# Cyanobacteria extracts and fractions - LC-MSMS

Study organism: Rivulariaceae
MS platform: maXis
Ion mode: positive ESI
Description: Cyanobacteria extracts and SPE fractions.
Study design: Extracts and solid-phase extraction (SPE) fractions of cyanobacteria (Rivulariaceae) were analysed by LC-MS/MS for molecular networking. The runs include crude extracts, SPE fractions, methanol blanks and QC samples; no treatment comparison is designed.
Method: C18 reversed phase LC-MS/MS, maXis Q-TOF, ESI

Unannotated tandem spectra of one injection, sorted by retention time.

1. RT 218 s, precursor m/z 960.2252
m/e	height
235.082	6
339.185	65
340.191	9
341.200	18
343.215	6
357.187	11
358.199	6
644.010	100
645.017	22

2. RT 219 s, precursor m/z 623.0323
m/e	height
269.925	4
289.931	7
291.926	4
331.944	11
351.950	8
353.946	5
393.962	19
413.969	10
415.966	12
455.983	18
457.979	7
475.990	21
477.985	35
478.987	4
540.003	94
541.006	11
558.015	32
623.032	100

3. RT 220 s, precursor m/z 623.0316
m/e	height
289.931	6
331.944	8
351.951	7
373.955	4
393.964	17
413.970	10
415.966	12
455.983	15
457.978	5
475.990	15
477.985	31
540.004	79
541.006	8
558.015	25
623.031	100

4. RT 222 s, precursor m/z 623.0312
m/e	height
289.931	5
331.945	10
351.951	8
393.963	18
413.971	11
415.966	12
455.983	15
457.978	5
475.989	20
477.986	30
478.981	4
540.003	86
541.006	10
558.015	26
559.018	4
623.032	100

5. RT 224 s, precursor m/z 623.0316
m/e	height
269.924	4
289.931	5
290.914	4
331.944	9
351.952	5
353.946	4
393.963	17
395.960	4
413.971	10
415.966	11
455.983	15
457.980	5
475.989	17
477.985	30
540.003	81
541.007	10
558.015	26
623.032	100

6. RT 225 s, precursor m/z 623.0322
m/e	height
289.932	6
331.945	11
351.952	6
393.964	18
413.970	11
415.966	11
455.983	15
457.977	5
475.989	16
477.985	30
540.004	85
541.006	9
558.015	24
623.032	100

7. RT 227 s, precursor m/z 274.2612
m/e	height
99.958	10
102.063	6
106.058	11
117.970	6
130.977	6
158.904	9
170.933	5
188.949	10
210.904	5
212.930	5
229.981	6
254.232	29
256.248	10
257.250	5
274.260	100

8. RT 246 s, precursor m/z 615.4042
m/e	height
123.054	8
151.054	11
157.079	7
159.095	9
165.068	25
167.087	16
169.080	8
173.112	7
221.134	26
233.139	9
234.144	9
286.177	22
287.182	11
377.239	10
378.248	12
523.340	32
524.346	18
615.403	100

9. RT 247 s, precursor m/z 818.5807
m/e	height
114.065	24
142.063	78
143.066	7
196.114	28
197.118	3
227.158	40
228.161	5
253.138	3
255.155	47
256.159	3
340.249	53
341.252	12
453.340	100
454.340	24
455.345	4
566.426	84
567.428	32
568.426	5

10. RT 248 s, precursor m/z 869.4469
m/e	height
183.129	7
195.095	10
308.186	20
427.271	9
455.260	21
489.247	8
516.245	7
544.240	8
738.346	7
807.445	8
823.447	19
824.447	9
841.451	20
842.452	11
851.438	57
852.435	40
853.438	12
869.447	100

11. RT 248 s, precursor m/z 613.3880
m/e	height
121.076	28
145.077	13
149.071	13
157.079	9
165.070	14
167.086	100
168.090	15
171.096	9
203.124	13
207.120	14
221.138	23
261.134	20
286.184	9
298.182	9
313.166	16
327.187	9
521.324	14
613.387	87

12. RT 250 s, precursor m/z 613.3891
m/e	height
93.040	12
119.061	13
121.075	19
145.077	14
149.074	20
165.069	21
167.086	100
168.088	10
189.106	10
197.113	10
207.118	10
221.138	22
261.135	16
286.182	9
313.168	19
521.317	14
523.349	12
613.388	57

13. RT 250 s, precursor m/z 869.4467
m/e	height
280.189	7
290.172	6
308.188	18
309.187	9
387.181	13
455.264	19
456.260	7
516.244	7
756.370	7
808.452	7
823.433	19
841.457	35
842.449	16
843.463	9
851.435	70
852.438	43
853.442	15
869.451	100

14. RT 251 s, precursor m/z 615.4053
m/e	height
121.075	21
133.078	12
151.054	10
165.072	18
167.086	100
168.088	10
169.079	17
203.125	20
207.116	9
221.138	25
285.173	15
289.168	21
312.196	10
313.168	10
377.238	11
523.339	19
613.389	16
615.406	69

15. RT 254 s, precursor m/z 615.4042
m/e	height
121.076	17
149.073	15
151.055	8
165.069	14
167.085	86
168.091	15
169.081	12
183.094	12
197.113	16
203.127	14
221.135	20
229.107	12
289.168	25
322.180	10
377.242	9
523.343	17
524.342	9
615.403	100

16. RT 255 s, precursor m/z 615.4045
m/e	height
93.043	12
107.059	12
121.076	27
149.073	23
163.088	17
165.068	18
167.085	100
189.109	16
197.115	19
203.125	25
207.119	15
221.136	21
286.175	13
287.190	14
289.168	42
405.269	11
523.345	19
615.403	78

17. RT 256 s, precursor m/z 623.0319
m/e	height
289.932	7
329.949	5
331.943	9
351.952	8
353.946	5
373.956	4
393.963	20
395.957	5
413.970	14
415.965	12
455.983	18
457.979	5
475.990	24
477.986	35
540.004	88
541.006	10
558.016	31
623.031	100

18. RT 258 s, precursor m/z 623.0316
m/e	height
269.923	4
289.931	6
331.945	8
351.952	7
353.948	4
393.964	19
413.970	11
415.966	10
455.983	15
457.980	5
475.990	18
477.986	28
478.986	4
540.004	81
541.007	9
558.016	25
559.022	4
623.032	100

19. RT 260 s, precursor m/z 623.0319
m/e	height
289.932	5
290.915	4
331.943	11
351.951	7
353.948	4
373.956	4
393.964	17
413.969	14
415.967	12
455.982	15
457.978	5
475.990	19
477.985	34
478.981	4
540.004	78
541.007	8
558.015	27
623.032	100

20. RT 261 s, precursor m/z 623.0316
m/e	height
269.922	4
289.931	5
290.915	4
331.944	10
351.951	6
353.946	4
393.964	16
413.970	12
415.967	12
455.983	16
457.978	5
475.989	18
477.985	31
540.004	85
541.005	8
558.014	27
623.031	100

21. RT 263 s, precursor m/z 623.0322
m/e	height
289.931	7
290.914	5
331.943	10
351.950	9
353.945	5
393.964	21
395.959	5
413.971	13
415.967	14
455.982	18
457.979	5
475.989	20
477.984	38
478.984	5
540.004	96
541.006	11
558.016	28
623.032	100

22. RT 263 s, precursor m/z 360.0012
m/e	height
93.041	53
136.036	100
206.913	76
289.968	64
291.922	73
335.176	53
357.196	89
358.192	85

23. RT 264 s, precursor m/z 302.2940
m/e	height
70.035	3
88.047	10
102.065	3
106.061	6
130.979	2
133.078	2
147.093	2
150.985	3
159.095	4
167.061	3
173.076	2
183.096	2
198.939	2
258.266	2
269.250	3
284.283	15
285.287	4
302.293	100

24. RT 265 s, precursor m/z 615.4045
m/e	height
93.040	10
107.059	9
121.076	15
147.094	8
149.073	16
165.070	14
167.086	100
168.088	11
177.107	8
203.124	13
221.137	13
223.138	10
377.232	12
522.331	9
523.338	10
524.344	8
613.390	35
615.407	48

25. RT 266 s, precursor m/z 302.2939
m/e	height
70.036	2
88.047	11
106.059	8
107.061	4
119.061	2
145.078	3
147.093	3
150.986	3
159.061	3
159.094	4
163.088	2
169.995	2
181.082	2
197.112	2
205.106	2
268.246	2
284.281	12
302.294	100

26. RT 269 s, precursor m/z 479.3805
m/e	height
70.033	3
71.017	2
95.057	2
112.049	4
114.029	2
116.045	30
119.059	2
121.076	2
133.077	2
158.060	20
159.064	2
161.111	1
175.127	2
402.293	9
403.297	3
420.304	31
421.308	11
479.380	100

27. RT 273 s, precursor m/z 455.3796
m/e	height
70.033	5
71.017	2
95.057	2
109.074	2
112.049	5
114.029	2
116.045	44
117.048	2
123.092	2
158.059	24
159.063	2
332.283	2
378.293	20
379.296	6
396.304	37
397.307	12
398.311	2
455.379	100

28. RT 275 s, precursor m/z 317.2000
m/e	height
95.056	11
105.042	19
107.059	16
119.059	17
133.078	13
135.056	10
145.079	9
157.080	12
161.074	15
173.112	16
175.092	12
201.110	9
207.014	30
223.047	12
225.027	100
226.028	28
227.024	22
299.050	9

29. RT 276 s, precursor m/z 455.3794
m/e	height
70.034	6
81.040	2
88.047	3
95.057	4
109.074	2
112.049	7
114.029	3
116.044	54
117.047	3
158.059	32
159.061	3
245.210	2
332.284	2
378.293	18
379.294	6
396.303	42
397.307	14
455.379	100

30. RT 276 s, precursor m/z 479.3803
m/e	height
70.035	8
95.057	6
112.049	6
116.044	35
135.059	4
158.059	29
175.123	5
374.297	4
376.319	4
402.293	12
403.296	7
418.289	4
419.286	4
420.304	38
421.307	8
476.350	4
477.355	5
479.381	100

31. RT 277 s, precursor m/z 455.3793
m/e	height
70.031	3
83.054	3
88.046	2
95.059	4
107.059	2
112.048	8
116.045	31
117.047	4
158.059	25
159.062	5
245.213	3
280.249	3
332.283	2
378.294	15
379.294	3
396.304	33
397.306	7
455.379	100

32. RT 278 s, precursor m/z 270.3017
m/e	height
102.100	3
145.077	1
154.940	1
158.908	1
160.905	1
184.186	3
186.202	30
187.205	3
207.045	1
226.236	1
254.235	1
270.302	100

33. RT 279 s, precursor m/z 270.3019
m/e	height
84.928	1
85.071	1
97.964	1
102.100	2
105.043	1
114.101	1
132.905	1
145.078	1
169.082	1
184.187	3
186.202	28
187.207	2
268.253	1
270.302	100

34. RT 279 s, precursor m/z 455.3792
m/e	height
109.071	4
114.028	5
116.045	53
133.075	7
143.059	5
151.053	5
158.059	25
175.122	5
280.902	4
350.296	18
371.190	5
378.288	23
379.296	11
380.304	7
396.304	53
397.305	18
453.326	6
455.378	100

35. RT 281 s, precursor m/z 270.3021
m/e	height
85.071	1
102.098	2
105.043	2
119.060	1
123.057	1
136.952	1
159.095	1
160.105	1
161.111	1
168.959	1
180.032	1
184.186	4
186.203	33
187.125	1
187.210	1
188.900	1
221.862	1
270.302	100

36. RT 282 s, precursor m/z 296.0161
m/e	height
132.020	5
147.044	8
159.060	7
160.065	4
174.082	4
198.957	27
199.962	4
200.955	17
202.069	22
212.938	6
214.935	6
225.972	4
252.994	5
266.973	6
268.972	6
280.992	21
282.989	23
296.015	100

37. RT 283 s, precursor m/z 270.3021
m/e	height
85.070	2
100.050	2
102.098	5
109.075	3
119.062	2
147.093	3
151.091	2
159.094	2
161.111	5
162.900	2
167.005	2
168.922	2
184.185	2
185.114	2
186.201	20
187.209	3
237.062	2
270.302	100

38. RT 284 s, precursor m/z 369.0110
m/e	height
72.048	8
107.058	8
109.036	7
109.076	6
114.077	16
135.056	6
155.062	8
184.942	6
207.052	7
307.301	14
308.286	81
309.287	8
317.986	8
325.308	7
350.307	15
367.180	6
367.217	6
367.334	100

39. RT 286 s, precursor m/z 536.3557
m/e	height
86.066	3
91.027	2
93.039	2
104.079	72
105.082	4
109.036	2
131.060	2
132.077	28
133.080	2
201.140	2
245.137	2
316.987	2
356.068	2
478.291	2
490.297	2
534.333	2
534.380	2
536.356	100

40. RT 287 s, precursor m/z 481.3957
m/e	height
70.033	5
88.046	2
95.057	3
109.074	2
112.049	5
114.028	2
116.045	34
117.048	3
121.075	1
135.093	2
158.059	23
217.138	2
404.309	13
405.313	4
422.321	32
423.324	8
424.323	2
481.396	100

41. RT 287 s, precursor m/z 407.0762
m/e	height
91.025	25
95.019	20
105.043	27
109.038	26
115.028	34
123.056	42
129.046	40
133.040	29
137.072	49
143.062	30
147.058	27
148.066	65
157.079	22
165.050	17
165.071	21
167.064	18
327.146	44
407.077	100

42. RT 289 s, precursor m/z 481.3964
m/e	height
71.017	3
109.074	4
112.049	3
116.044	42
121.076	3
135.095	7
143.062	3
158.060	26
159.061	3
175.127	4
217.137	3
356.153	3
404.307	11
405.311	4
419.100	4
422.318	30
423.326	12
481.395	100

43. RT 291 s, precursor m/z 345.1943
m/e	height
105.042	13
117.042	11
129.045	18
131.061	19
143.062	11
145.081	13
155.064	11
157.080	19
169.081	11
171.098	17
185.111	17
199.094	12
227.124	13
303.147	10
325.154	13
343.172	13
343.211	44
345.194	100

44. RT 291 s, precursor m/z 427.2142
m/e	height
105.041	9
109.075	7
135.054	6
135.094	7
145.082	6
159.046	6
214.067	12
219.070	16
244.122	7
307.141	8
325.160	7
326.294	17
327.157	100
328.159	23
355.023	6
357.196	8
425.182	6
425.259	6

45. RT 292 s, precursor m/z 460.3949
m/e	height
95.057	3
109.073	2
144.078	8
162.091	11
236.133	6
426.104	3
442.384	100
443.388	33
444.392	5
460.395	85

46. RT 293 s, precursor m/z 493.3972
m/e	height
70.033	10
88.010	10
93.042	6
95.057	7
107.058	8
112.049	9
128.046	7
130.061	43
131.062	6
172.075	38
236.134	70
237.137	6
415.242	11
416.308	9
434.322	50
435.325	24
478.347	8
493.395	100

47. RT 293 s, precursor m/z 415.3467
m/e	height
70.033	15
97.048	9
109.036	9
115.060	37
116.045	33
130.072	10
158.070	41
159.055	10
175.097	28
176.097	8
204.083	32
256.249	9
354.293	46
371.174	9
373.192	13
375.188	9
413.222	33
413.342	100

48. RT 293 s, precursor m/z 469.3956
m/e	height
70.033	4
95.057	3
104.077	6
112.048	7
114.029	3
116.044	32
117.048	4
130.061	5
158.060	22
184.054	7
236.132	11
366.328	3
379.273	5
392.311	16
393.315	6
410.320	38
411.326	11
469.396	100

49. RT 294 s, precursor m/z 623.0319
m/e	height
269.924	4
289.931	6
290.916	4
331.944	10
351.952	8
393.964	17
395.961	4
413.971	11
415.966	11
455.983	16
457.977	6
475.990	18
477.985	31
540.004	83
541.006	9
558.014	26
623.031	100

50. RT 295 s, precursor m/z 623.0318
m/e	height
269.924	4
289.932	4
331.945	9
351.951	7
353.945	4
393.963	18
413.970	12
415.966	10
455.983	13
457.978	4
475.990	17
477.985	28
478.982	4
540.004	78
541.007	7
558.015	27
623.032	100

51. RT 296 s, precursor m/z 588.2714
m/e	height
112.049	40
121.075	8
125.071	8
139.088	24
149.074	7
156.117	10
175.091	11
212.147	100
213.150	14
224.185	23
280.216	17
325.141	7
330.233	7
343.154	7
369.170	11
435.185	55
479.211	13
555.216	14

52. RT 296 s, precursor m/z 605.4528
m/e	height
105.043	4
107.058	5
116.043	11
130.062	12
161.112	4
234.130	16
348.208	12
358.300	5
402.295	43
403.295	12
420.300	5
461.367	13
492.323	7
520.313	6
572.399	9
590.403	10
602.266	5
605.455	100

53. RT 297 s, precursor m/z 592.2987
m/e	height
206.101	2
288.110	1
325.142	4
326.146	1
343.154	2
369.170	3
370.174	1
387.180	3
420.301	1
435.184	18
436.187	5
437.192	1
451.218	1
465.202	1
479.213	5
480.220	1
548.274	1
592.299	100

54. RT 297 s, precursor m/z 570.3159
m/e	height
86.067	20
111.053	14
192.082	4
196.115	54
197.119	8
206.100	34
221.101	4
224.112	100
225.115	14
230.139	3
242.122	5
296.137	56
297.141	8
305.174	5
369.229	3
415.217	12
542.321	5
570.313	8

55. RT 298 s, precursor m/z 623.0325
m/e	height
289.930	6
331.943	9
351.951	5
393.964	18
413.970	10
415.966	10
455.981	17
457.977	6
475.989	18
477.984	35
540.004	82
541.008	10
558.016	25
623.032	100

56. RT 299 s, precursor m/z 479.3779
m/e	height
104.080	7
201.977	57
202.981	3
203.974	42
205.972	4
296.025	5
297.164	4
298.024	4
324.023	7
326.018	5
393.289	6
417.293	6
417.797	4
420.302	100
421.306	30
422.307	3
476.353	7
477.358	4

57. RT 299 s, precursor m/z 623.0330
m/e	height
289.929	4
331.944	8
351.950	5
353.949	4
393.963	16
413.971	9
415.966	11
455.983	13
457.977	4
475.989	15
477.986	27
540.004	76
541.009	10
558.015	24
623.033	100

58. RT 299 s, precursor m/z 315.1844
m/e	height
105.043	2
111.054	2
122.047	4
131.060	2
139.052	13
149.036	3
150.045	3
153.069	2
154.077	5
167.049	29
168.055	3
181.067	8
182.074	100
183.077	12
315.185	4

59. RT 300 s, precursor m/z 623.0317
m/e	height
289.930	5
331.945	8
351.951	6
393.964	17
413.970	10
415.966	11
455.983	14
457.981	5
475.990	16
477.986	29
540.004	82
541.007	10
558.016	28
623.033	100

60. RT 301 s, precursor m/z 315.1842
m/e	height
119.060	14
129.046	9
131.063	12
133.077	9
139.050	15
143.063	12
145.078	12
156.075	8
157.080	12
159.097	20
167.048	19
169.079	11
173.111	9
182.074	100
183.079	12
194.932	8
223.130	8
315.188	17

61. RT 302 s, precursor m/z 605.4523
m/e	height
81.040	2
95.058	2
109.073	2
114.027	2
116.045	13
161.109	2
245.210	2
287.222	2
356.285	2
402.293	51
403.295	14
420.304	3
461.370	11
462.373	5
463.372	2
602.443	2
603.337	8
605.452	100

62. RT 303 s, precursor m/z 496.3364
m/e	height
86.067	4
104.080	23
124.975	6
184.054	100
185.058	6
313.263	4
478.326	5
496.336	14

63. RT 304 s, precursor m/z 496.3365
m/e	height
86.067	6
104.080	24
124.975	6
184.054	100
185.058	7
258.096	3
313.264	5
478.324	4
496.336	12

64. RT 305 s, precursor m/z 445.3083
m/e	height
365.136	5
366.141	1
383.148	5
384.153	1
401.160	10
402.163	2
410.165	1
419.171	13
420.178	2
421.170	1
423.204	1
437.180	4
445.308	100

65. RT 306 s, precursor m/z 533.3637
m/e	height
104.080	3
132.077	1
533.364	100

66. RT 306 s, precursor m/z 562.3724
m/e	height
86.067	2
104.080	64
105.083	5
132.078	22
133.080	1
501.278	1
562.372	100

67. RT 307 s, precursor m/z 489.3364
m/e	height
365.137	16
366.141	2
383.149	17
384.154	4
385.147	1
401.161	42
402.163	7
403.160	3
419.171	49
420.174	10
421.173	3
437.183	16
438.186	3
439.179	1
489.336	100

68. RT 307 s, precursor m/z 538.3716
m/e	height
86.067	2
104.080	57
105.083	4
132.077	21
535.372	3
536.333	60
538.371	100

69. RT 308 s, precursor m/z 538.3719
m/e	height
86.068	2
104.080	70
105.084	4
132.078	24
133.082	2
535.370	4
536.333	63
538.371	100

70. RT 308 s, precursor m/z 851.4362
m/e	height
138.104	7
195.094	5
251.142	8
280.189	5
308.186	23
397.169	6
516.242	15
540.260	8
544.239	14
545.240	5
726.384	7
738.348	13
807.446	8
808.450	5
823.441	40
824.444	27
825.445	11
851.435	100

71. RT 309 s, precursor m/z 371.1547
m/e	height
93.040	2
105.043	4
121.072	2
137.023	6
157.080	2
158.083	2
158.975	3
172.984	2
183.097	2
185.006	4
193.087	2
209.119	2
229.910	2
232.906	2
266.986	2
279.158	2
280.164	3
371.154	100

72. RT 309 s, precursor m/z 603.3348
m/e	height
121.077	2
126.066	3
144.079	2
185.023	19
203.035	25
204.037	2
441.278	88
442.280	26
443.279	5
601.416	5
603.336	100

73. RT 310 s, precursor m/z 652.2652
m/e	height
246.166	5
302.196	28
330.195	43
331.198	9
362.221	72
363.226	12
388.244	5
390.217	100
391.224	19
448.261	18
449.265	8
590.243	11
591.253	5
592.244	10
649.414	11
650.266	99
650.436	6
652.266	93

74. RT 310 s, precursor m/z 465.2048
m/e	height
345.167	32
363.180	41
381.190	100
382.192	7
383.148	11
385.164	6
398.165	6
399.203	26
401.159	14
402.166	5
416.179	8
417.131	6
419.170	14
433.187	7
434.191	15
435.145	7
435.184	6
452.208	10
